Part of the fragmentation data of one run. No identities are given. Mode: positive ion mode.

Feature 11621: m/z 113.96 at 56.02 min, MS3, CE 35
95.8928:100

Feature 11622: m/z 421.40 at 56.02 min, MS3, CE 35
146.8704:41 148.1103:9 203.2233:45 204.1367:93 205.1859:47 205.9690:25 217.1351:18 218.2355:100 219.2448:5 275.3123:41 276.3170:40 351.0279:8

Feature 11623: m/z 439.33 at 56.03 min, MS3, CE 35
147.0504:8 147.9991:17 154.9209:5 172.0840:3 172.9944:6 204.0416:100 205.1493:79 218.2092:7 219.1040:4 222.0804:3 235.1781:3 235.8369:3 274.1111:6 275.2215:17 276.2418:20 292.2297:57 293.2910:98 318.0521:12 319.4025:8 368.2926:5 421.4246:44 422.3944:59

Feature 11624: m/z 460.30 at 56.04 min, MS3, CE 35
314.2668:100 315.2945:19

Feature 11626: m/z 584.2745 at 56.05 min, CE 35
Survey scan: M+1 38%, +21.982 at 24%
275.2816:6 420.3376:100 438.2853:93

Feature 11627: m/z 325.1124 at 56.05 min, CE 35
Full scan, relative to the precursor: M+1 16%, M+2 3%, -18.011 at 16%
126.8739:3 135.0031:2 144.9342:11 162.8469:12 192.8973:5 194.0053:3 212.2094:2 222.9233:6 229.0378:3 235.7624:2 246.7771:5 252.8950:7 258.8578:26 265.2736:3 267.1948:2 268.1478:90 269.2310:59 270.9620:37 282.1713:5 288.7932:100 307.0386:28 315.7065:2

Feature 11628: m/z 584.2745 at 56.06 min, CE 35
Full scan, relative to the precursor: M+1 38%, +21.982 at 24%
275.2570:7 276.2819:2 420.3332:100 421.3106:67 438.2932:92 439.3309:74 464.2457:3

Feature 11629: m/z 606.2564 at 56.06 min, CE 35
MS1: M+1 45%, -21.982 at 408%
403.1208:3 442.4025:6 443.4959:5 460.3627:100 461.4783:20 486.3825:2

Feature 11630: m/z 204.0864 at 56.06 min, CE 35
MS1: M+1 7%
95.9159:19 110.0000:2 113.9979:66 125.9199:24 126.9604:4 137.9089:30 143.9653:14 144.9762:3 149.9990:8 155.9719:21 161.9276:2 167.9515:100 186.0083:33

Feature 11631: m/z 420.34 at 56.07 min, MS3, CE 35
147.0269:10 203.1193:60 204.0735:51 217.0836:100 218.1833:8 274.2116:14 275.2210:40

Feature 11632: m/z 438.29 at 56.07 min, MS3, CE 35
146.9889:8 172.0367:3 198.0759:2 204.1081:100 218.0685:8 221.1576:4 274.1970:9 275.2703:15 292.2763:86 318.3362:7 420.3790:12 421.3718:37

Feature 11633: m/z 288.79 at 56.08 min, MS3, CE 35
134.9621:48 252.9536:74 271.1535:100

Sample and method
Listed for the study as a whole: food metagenome, blank sample
MS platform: LTQ-FT (Thermo Fisher Scientific)
Sample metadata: food: Honey; organism: food metagenome
Data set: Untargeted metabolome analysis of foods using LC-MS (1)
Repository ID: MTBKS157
